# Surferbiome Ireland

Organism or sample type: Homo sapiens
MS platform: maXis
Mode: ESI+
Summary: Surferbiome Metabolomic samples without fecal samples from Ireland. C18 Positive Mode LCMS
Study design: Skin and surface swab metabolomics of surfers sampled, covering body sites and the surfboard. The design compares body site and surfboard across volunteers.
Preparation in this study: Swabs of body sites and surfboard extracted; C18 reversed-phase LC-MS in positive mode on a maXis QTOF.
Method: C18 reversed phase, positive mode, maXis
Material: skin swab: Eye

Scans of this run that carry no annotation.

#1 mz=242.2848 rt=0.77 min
242.2822 : 999
183.1001 : 812
173.0790 : 609
154.1197 : 554
177.0187 : 539
165.0031 : 531
226.1058 : 500
223.1237 : 445
206.0574 : 429
121.0058 : 414
129.1029 : 406
163.0911 : 390
191.0550 : 390
223.0881 : 390
226.0760 : 390
145.0500 : 367
103.0723 : 351
142.0468 : 351

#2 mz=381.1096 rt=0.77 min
225.1072 : 999
223.0952 : 919
285.0589 : 644
232.9813 : 572
127.0400 : 491
231.0888 : 475
334.1591 : 475
360.1432 : 475
203.0547 : 467
184.0805 : 451
300.0068 : 451
315.0262 : 435
183.1016 : 411
253.0320 : 411
181.0864 : 403
189.0108 : 403
353.1758 : 403
379.1706 : 403

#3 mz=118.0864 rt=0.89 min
118.0872 : 999
101.0240 : 180

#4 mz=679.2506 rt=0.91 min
365.1361 : 999
337.1029 : 460
366.1395 : 246
338.1075 : 124
365.1916 : 61
289.0699 : 50
367.1481 : 38
264.0745 : 38
533.0702 : 36
475.0284 : 35
230.0745 : 33
317.0864 : 33
232.7749 : 30

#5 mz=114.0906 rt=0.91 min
114.0909 : 999
86.0629 : 97
85.0626 : 86
86.8781 : 44
96.0519 : 33

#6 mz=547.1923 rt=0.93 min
337.1052 : 999
338.1068 : 168
233.0771 : 143
255.0247 : 51
287.1535 : 50
253.1552 : 48
273.0981 : 48
338.1754 : 46
429.0732 : 44
251.0942 : 43
274.1043 : 43
323.9548 : 41
315.1143 : 40
195.7795 : 39
235.0978 : 39
306.1736 : 39
317.0687 : 38
411.0989 : 38

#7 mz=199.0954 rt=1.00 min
153.0949 : 999
181.0832 : 878
139.0774 : 867
141.8739 : 777
189.0874 : 747
119.0935 : 625
185.0176 : 625
163.1470 : 615
181.0509 : 555
96.0851 : 545
163.0759 : 525
182.1117 : 525
145.0490 : 494
129.0871 : 464
183.0706 : 464
159.9661 : 434
80.0903 : 424
129.9808 : 424

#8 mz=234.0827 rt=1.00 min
234.0836 : 999
159.0648 : 462
181.0884 : 388
199.1399 : 383
167.0934 : 327
189.0382 : 322
217.1387 : 299
201.0745 : 294
118.0870 : 285
132.0970 : 280
210.0313 : 280
133.1041 : 276
141.0559 : 266
101.0561 : 261
199.0698 : 257
139.0844 : 252
217.1082 : 243
107.0844 : 233

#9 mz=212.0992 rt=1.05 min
149.0596 : 999
105.0327 : 385
167.0694 : 112
150.0638 : 108
195.1015 : 89
195.1209 : 89
106.0359 : 86
151.0407 : 84
109.0637 : 61
153.0875 : 56
165.0491 : 56
192.0813 : 56
129.0916 : 51
121.0976 : 48
181.0509 : 48
193.0108 : 48
175.1460 : 47
128.0458 : 45

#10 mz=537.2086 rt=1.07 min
337.1049 : 999
338.1063 : 225
225.1091 : 203
298.1092 : 190
360.1317 : 183
149.0578 : 159
224.1016 : 148
338.2041 : 146
197.0414 : 135
371.0779 : 133
260.7545 : 130
365.1362 : 128
243.7247 : 126
251.0437 : 115
226.1117 : 113
314.8144 : 110
423.2420 : 110
339.1122 : 106

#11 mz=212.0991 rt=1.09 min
149.0594 : 999
105.0336 : 411
150.0618 : 240
151.0420 : 64
165.0555 : 63
143.9077 : 59
195.1124 : 51
131.9301 : 50
125.0595 : 49
181.0373 : 49
110.0418 : 49
126.0091 : 49
151.0700 : 49
195.0677 : 49
130.1257 : 46
148.9153 : 46
100.9921 : 45
131.0707 : 45

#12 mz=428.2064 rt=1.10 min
114.0927 : 999
225.1073 : 608
382.0012 : 533
245.0671 : 511
368.0970 : 481
267.1570 : 466
233.0600 : 443
327.0028 : 413
102.0616 : 398
197.0748 : 398
371.0329 : 398
270.0809 : 390
149.0600 : 376
239.0950 : 360
253.1203 : 360
372.0817 : 360
426.2981 : 346
268.1569 : 338

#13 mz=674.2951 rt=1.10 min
163.0763 : 999
343.1520 : 906
399.1758 : 521
365.1371 : 490
436.5083 : 428
360.1845 : 422
149.0828 : 379
365.0789 : 379
315.1318 : 354
407.0687 : 354
306.0934 : 329
285.1224 : 323
149.0585 : 310
466.0595 : 310
494.1364 : 310
335.1844 : 304
501.1140 : 298
320.6607 : 292

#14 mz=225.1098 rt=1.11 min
225.1077 : 999
207.1000 : 377
195.0957 : 291
193.0382 : 268
190.1217 : 265
178.0567 : 253
209.0827 : 253
137.1243 : 246
87.0430 : 227
108.9352 : 227
207.1376 : 224
151.0820 : 220
149.0646 : 212
159.9683 : 205
209.1262 : 201
111.0869 : 198
125.0981 : 198
184.9849 : 198

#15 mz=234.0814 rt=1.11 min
234.0814 : 999
199.0987 : 408
132.1036 : 284
152.0560 : 256
207.0299 : 256
193.0575 : 252
217.1043 : 240
198.1506 : 236
213.0900 : 228
215.9986 : 228
170.9125 : 224
147.1208 : 220
211.9424 : 216
200.1282 : 200
191.1427 : 196
215.1318 : 196
207.0513 : 192
106.0356 : 188

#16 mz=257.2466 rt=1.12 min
257.2435 : 999
163.0704 : 952
105.0341 : 835
109.0660 : 648
162.9640 : 632
163.1087 : 546
87.0819 : 539
143.1028 : 531
241.1464 : 531
95.0433 : 515
241.1217 : 515
249.0852 : 515
177.0899 : 507
99.0427 : 500
223.1322 : 492
238.0571 : 484
239.1436 : 484
97.1031 : 476

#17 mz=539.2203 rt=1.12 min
337.1035 : 999
225.1107 : 427
365.1348 : 288
226.1115 : 215
338.1059 : 185
191.0740 : 163
407.1366 : 150
335.0969 : 145
389.1753 : 145
225.0725 : 143
263.1287 : 143
425.2684 : 141
451.4815 : 136
161.0588 : 130
141.0934 : 116
324.9857 : 116
403.0732 : 116
299.0569 : 114

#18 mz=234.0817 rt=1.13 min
234.0815 : 999
149.0948 : 463
199.1015 : 430
111.0806 : 417
97.0616 : 384
199.0554 : 371
207.0280 : 371
125.0958 : 350
216.7618 : 350
220.1700 : 350
139.0748 : 344
198.0471 : 344
131.1093 : 337
197.0859 : 337
205.9944 : 337
217.0999 : 337
179.1007 : 331
217.1424 : 331

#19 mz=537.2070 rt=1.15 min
337.1039 : 999
338.1049 : 718
225.1102 : 329
465.9091 : 259
365.1329 : 248
338.1641 : 244
261.0401 : 233
261.1526 : 229
295.1646 : 215
397.1527 : 215
243.1167 : 211
226.1115 : 200
233.1449 : 189
332.1668 : 185
519.8569 : 181
179.9557 : 178
326.2052 : 178
375.9566 : 178

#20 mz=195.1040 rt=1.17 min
141.0888 : 999
118.0414 : 893
106.0009 : 863
89.0594 : 802
118.0760 : 802
133.0810 : 772
116.0029 : 742
179.0715 : 712
174.0374 : 681
195.1061 : 681
185.0282 : 666
105.0310 : 651
101.0560 : 620
159.0646 : 620
136.0719 : 515
151.1114 : 500
181.1417 : 272
193.1460 : 182

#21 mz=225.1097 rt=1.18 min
225.1073 : 999
184.9309 : 469
216.0689 : 463
189.1173 : 457
200.0749 : 408
187.0590 : 402
163.1062 : 396
113.0630 : 372
189.1528 : 372
180.0838 : 347
209.0815 : 347
139.0796 : 341
148.8474 : 341
209.1506 : 341
211.1388 : 335
196.0966 : 329
89.9678 : 317
105.0371 : 317

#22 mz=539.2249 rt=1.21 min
337.1062 : 999
338.1058 : 446
225.1099 : 443
226.1159 : 184
446.9655 : 149
365.1344 : 138
384.9208 : 135
175.0380 : 133
213.0785 : 133
299.1122 : 129
307.0646 : 129
357.0865 : 126
114.0947 : 124
141.0935 : 124
227.1202 : 124
309.1617 : 124
397.1610 : 124
327.2403 : 122

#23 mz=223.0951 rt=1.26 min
223.0971 : 999
166.0876 : 923
121.1108 : 626
205.1240 : 593
183.1006 : 559
193.0744 : 550
182.9845 : 517
219.0127 : 500
171.9718 : 474
200.9674 : 474
216.8880 : 449
171.0999 : 415
187.0809 : 390
167.0882 : 372
187.0266 : 372
123.0810 : 356
187.0592 : 322
201.0406 : 305

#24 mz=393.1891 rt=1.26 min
233.0772 : 999
183.0981 : 363
234.0826 : 151
235.0644 : 149
377.3306 : 139
196.0754 : 137
173.0922 : 128
166.0569 : 122
167.0677 : 120
348.9783 : 110
301.1097 : 108
181.0857 : 106
303.1171 : 102
358.2484 : 100
212.1338 : 95
275.0992 : 95
193.1213 : 91
181.1205 : 89

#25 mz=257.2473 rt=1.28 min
163.0756 : 999
257.2503 : 843
105.0416 : 411
199.1005 : 389
117.0930 : 383
85.0993 : 372
239.1493 : 372
103.0683 : 355
126.0382 : 355
185.0536 : 350
195.1230 : 350
153.1292 : 339
181.0829 : 322
234.0687 : 322
173.1523 : 311
205.9975 : 311
239.1245 : 305
97.0618 : 300

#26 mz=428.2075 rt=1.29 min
114.0909 : 999
225.1093 : 482
243.0457 : 385
393.2116 : 340
383.0784 : 330
117.1104 : 289
218.1456 : 289
235.0887 : 274
263.0838 : 274
203.0580 : 264
233.0880 : 264
187.0863 : 254
387.1314 : 249
101.0620 : 238
150.0650 : 238
197.0080 : 238
157.0977 : 223
400.0543 : 223

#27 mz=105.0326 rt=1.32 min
105.0322 : 999
78.9468 : 269
78.7650 : 252
79.1448 : 193
86.4339 : 32

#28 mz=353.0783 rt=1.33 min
183.0964 : 999
353.0784 : 866
179.0688 : 699
240.0981 : 699
191.1373 : 608
241.1094 : 599
195.0569 : 583
351.1425 : 575
270.1135 : 558
314.0600 : 541
114.0925 : 508
88.1089 : 491
184.1019 : 491
243.0610 : 475
157.0852 : 458
351.2087 : 433
305.1134 : 425
219.0977 : 416

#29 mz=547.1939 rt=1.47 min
337.1051 : 999
233.0808 : 177
338.1067 : 137
302.3184 : 37
236.0836 : 35
262.9745 : 33
366.1314 : 33
186.0276 : 33
387.0302 : 31
269.2425 : 31
307.0790 : 31

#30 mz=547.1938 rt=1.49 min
337.1048 : 999
338.1062 : 169
233.0785 : 146
441.1435 : 55
246.9538 : 52
189.2187 : 48
361.0607 : 47
149.0660 : 45
222.0473 : 45
261.0085 : 44
218.1693 : 43
259.1876 : 43
221.0827 : 41
274.7763 : 41
233.1119 : 38
309.1311 : 38
74.9282 : 37
253.1270 : 37
